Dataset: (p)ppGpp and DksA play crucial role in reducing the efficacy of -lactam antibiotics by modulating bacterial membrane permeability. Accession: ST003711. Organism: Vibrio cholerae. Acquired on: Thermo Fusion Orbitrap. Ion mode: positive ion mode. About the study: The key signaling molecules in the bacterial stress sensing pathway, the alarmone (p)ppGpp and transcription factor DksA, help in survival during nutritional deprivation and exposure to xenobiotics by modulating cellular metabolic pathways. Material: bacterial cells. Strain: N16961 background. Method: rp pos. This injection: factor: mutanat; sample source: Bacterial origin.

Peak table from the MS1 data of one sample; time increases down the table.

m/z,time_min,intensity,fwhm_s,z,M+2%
536.6643,10.53,2.4e4,7,-,-
333.1707,10.53,2.3e4,7,-,-
517.4210,10.53,2.3e4,11,-,-
337.2350,10.53,2.0e4,7,-,-
422.3031,10.53,1.7e4,7,-,-
701.4922,10.53,1.5e4,29,2,-
471.4156,10.53,1.1e4,7,-,-
582.5090,10.53,1.0e4,45,-,-
416.3735,10.56,3.4e4,7,-,-
287.2007,10.56,3.0e4,14,-,-
563.2653,10.56,2.4e4,9,-,-
723.9980,10.56,1.2e4,29,-,-
728.4634,10.56,8.8e3,12,-,-
617.5127,10.56,7.9e3,45,-,-
319.2243,10.59,3.3e4,9,-,-
341.2000,10.59,3.0e4,7,-,-
469.3288,10.59,2.7e4,16,-,-
559.5173,10.59,1.8e4,30,-,-
686.4745,10.59,1.1e4,37,-,-
665.4612,10.59,1.1e4,34,-,-
425.3621,10.59,1.0e4,32,-,-
135.1169,10.59,7.9e3,12,-,-
109.0761,10.59,7.6e3,21,-,-
537.5353,10.62,3.4e4,41,1,-
413.2663,10.62,2.0e4,78,-,-
689.4365,10.62,2.0e4,43,-,-
506.8666,10.62,1.7e4,9,2,-
369.2314,10.62,1.6e4,9,-,-
492.8507,10.62,1.5e4,7,-,-
496.2337,10.62,1.3e4,7,-,-
710.4866,10.62,1.3e4,21,-,-
257.1900,10.62,1.1e4,41,-,-
690.7301,10.62,8.4e3,18,-,-
202.0332,10.62,6.7e3,23,-,-
415.1826,10.65,3.3e4,14,-,-
495.4408,10.65,3.1e4,43,-,-
693.4561,10.65,1.7e4,7,-,-
732.5176,10.65,1.7e4,14,-,-
399.2053,10.65,1.4e4,11,-,-
429.1618,10.65,1.4e4,9,-,-
417.2157,10.65,1.4e4,11,-,-
391.7542,10.65,8.9e3,41,-,-
292.2847,10.68,2.9e4,16,-,-
766.5599,10.68,2.7e4,41,-,-
330.2098,10.68,2.2e4,11,-,-
399.1790,10.68,1.8e4,7,-,-
433.1557,10.68,1.8e4,12,-,-
401.1671,10.68,1.8e4,11,-,-
431.2313,10.68,1.1e4,9,-,-
228.1958,10.71,2.9e4,9,-,-
383.1565,10.71,1.3e4,9,-,-
337.3329,10.71,1.3e4,16,-,-
750.5371,10.71,1.2e4,126,-,-
355.2837,10.71,9.9e3,21,-,-
155.1067,10.71,7.9e3,23,-,-
669.4469,10.74,3.2e4,48,1,-
703.4537,10.74,2.1e4,20,1,-
401.3415,10.74,1.5e4,7,-,-
624.6292,10.74,1.4e4,102,-,-
824.5227,10.74,1.3e4,45,-,-
612.5570,10.74,1.0e4,27,-,-
603.5341,10.74,9.2e3,46,-,-
563.5033,10.74,9.2e3,34,-,-
237.2214,10.74,7.9e3,14,-,-
645.4494,10.74,7.4e3,29,-,-
443.2051,10.77,2.6e4,7,-,-
323.2194,10.77,2.4e4,7,-,-
336.3110,10.77,2.0e4,7,-,-
596.5099,10.77,7.7e3,7,-,-
391.2245,10.80,7.4e3,9,-,-
487.2313,10.83,2.4e4,7,-,-
696.4687,10.83,1.3e4,14,-,-
997.1603,10.83,1.1e4,36,-,-
277.2166,10.83,1.0e4,11,-,-
759.5737,10.83,8.0e3,34,-,-
375.2507,10.86,2.6e4,9,-,-
504.3213,10.86,1.9e4,9,2,-
328.3211,10.86,1.1e4,7,-,-
722.9892,10.86,9.8e3,12,-,-
568.5023,10.86,8.8e3,21,-,-
358.7011,10.89,3.2e4,14,2,-
414.3214,10.89,3.1e4,7,-,-
723.5089,10.89,3.1e4,9,-,-
350.2666,10.89,3.1e4,7,-,-
365.7389,10.89,3.0e4,21,2,-
529.3734,10.89,2.6e4,7,-,-
441.3210,10.89,2.5e4,7,-,-
485.3474,10.89,2.3e4,7,-,-
573.3999,10.89,2.2e4,7,-,-
681.4493,10.89,2.1e4,11,2,-
706.4391,10.89,1.3e4,9,-,-
351.2506,10.89,1.1e4,21,-,-
383.3151,10.89,1.0e4,23,-,-
687.4790,10.89,9.9e3,11,-,-
373.7629,10.89,9.8e3,12,-,-
130.1591,10.89,9.4e3,85,-,-
223.2056,10.89,9.2e3,30,-,-
369.3516,10.89,8.5e3,14,-,-
514.6511,10.92,2.8e4,12,-,-
758.5688,10.92,1.7e4,45,-,-
708.9739,10.92,1.3e4,11,-,-
327.2522,10.92,1.3e4,11,-,-
678.5067,10.92,9.2e3,11,-,-
662.6854,10.92,9.0e3,11,-,-
758.2212,10.92,7.9e3,14,-,-
521.4564,10.95,3.4e4,16,1,-
384.7462,10.95,2.5e4,23,-,-
344.2255,10.95,2.5e4,14,-,-
382.4407,10.95,1.7e4,16,-,-
385.7245,10.95,1.2e4,29,-,-
736.8426,10.95,1.2e4,32,3,-
751.5170,10.95,8.1e3,11,-,-
445.1706,10.98,3.5e4,12,-,-
578.5227,10.98,2.5e4,82,-,-
567.4987,10.98,2.5e4,34,-,-
480.5139,10.98,2.1e4,46,1,-
772.5191,10.98,1.9e4,82,-,-
431.2312,10.98,1.6e4,9,-,-
443.1772,10.98,1.3e4,9,-,-
577.5097,10.98,1.3e4,57,-,-
638.5714,10.98,8.2e3,23,-,-
429.1983,11.01,3.4e4,11,-,-
376.1740,11.01,3.0e4,11,-,-
186.0042,11.01,2.9e4,12,-,-
627.4675,11.01,2.7e4,7,-,-
168.9789,11.01,2.1e4,21,-,-
707.4905,11.01,1.4e4,29,-,-
593.5137,11.01,1.3e4,43,-,-
671.4942,11.01,1.3e4,11,-,-
776.5718,11.01,1.3e4,11,-,-
721.8322,11.01,1.3e4,43,3,-
413.2207,11.01,1.3e4,9,-,-
289.2163,11.01,1.1e4,32,-,-
515.2610,11.01,1.0e4,7,-,-
700.5987,11.01,6.8e3,11,-,-
583.4417,11.04,3.2e4,9,-,-
737.4986,11.04,1.9e4,11,-,-
527.6587,11.04,1.6e4,9,-,-
339.2895,11.04,1.5e4,34,-,-
606.3761,11.04,1.2e4,7,-,-
376.7577,11.04,1.2e4,12,-,-
340.3939,11.04,1.2e4,12,-,-
385.2481,11.04,1.0e4,23,-,-
273.2213,11.04,1.0e4,29,-,-
179.1431,11.04,8.2e3,25,-,-
313.1986,11.04,7.5e3,23,-,-
141.9586,11.04,6.8e3,21,-,-
615.4960,11.07,3.3e4,43,1,-
235.2057,11.07,3.1e4,9,-,-
242.2479,11.07,2.2e4,7,-,-
397.1720,11.07,2.1e4,11,-,-
517.4091,11.07,1.2e4,43,-,-
271.2057,11.07,8.7e3,27,-,-
321.3153,11.10,2.3e4,9,-,-
451.4261,11.10,2.0e4,11,-,-
372.2932,11.10,1.6e4,23,-,-
852.7480,11.10,1.6e4,11,-,-
281.0483,11.10,9.6e3,114,-,-
680.4868,11.13,3.4e4,9,-,-
422.2946,11.13,2.0e4,11,-,-
587.4653,11.13,1.4e4,44,-,-
89.0598,11.13,8.0e3,45,-,-
319.0335,11.13,7.8e3,14,-,-
336.3112,11.16,3.0e4,11,-,-
247.2058,11.19,2.6e4,7,-,-
522.3565,11.22,2.6e4,7,-,-
337.7075,11.22,1.9e4,18,-,-
710.9849,11.22,1.8e4,18,-,-
728.4648,11.22,1.4e4,25,-,-
682.9596,11.22,1.3e4,14,-,-
702.9934,11.22,1.3e4,14,-,-
316.8111,11.22,8.6e3,21,-,-
658.4416,11.25,3.4e4,16,1,-
676.4933,11.25,3.3e4,23,1,-
685.7099,11.25,3.2e4,20,-,-
695.3549,11.25,3.2e4,21,-,-
690.7325,11.25,1.9e4,18,-,-
686.7029,11.25,1.3e4,18,-,-
696.3686,11.25,1.3e4,18,-,-
774.4576,11.25,1.3e4,27,-,-
597.5206,11.28,3.4e4,9,-,-
312.3262,11.28,2.3e4,11,-,-
720.5547,11.28,1.6e4,12,-,-
386.3995,11.28,1.4e4,9,-,-
565.4825,11.28,9.0e3,20,-,-
172.7506,11.28,8.3e3,7,-,-
540.4105,11.31,3.1e4,9,-,-
707.4904,11.31,2.9e4,11,1,-
545.3661,11.31,2.4e4,7,-,-
746.4967,11.31,2.0e4,36,-,-
373.7169,11.31,1.5e4,23,2,-
403.7379,11.31,1.2e4,23,-,-
790.4311,11.31,1.2e4,18,-,-
588.5012,11.31,1.1e4,39,-,-
795.5456,11.31,8.9e3,7,-,-
758.4801,11.31,8.6e3,20,-,-
457.3137,11.34,3.5e4,7,-,-
452.3583,11.34,3.3e4,7,-,-
501.3398,11.34,2.9e4,7,-,-
355.2819,11.34,2.8e4,11,-,-
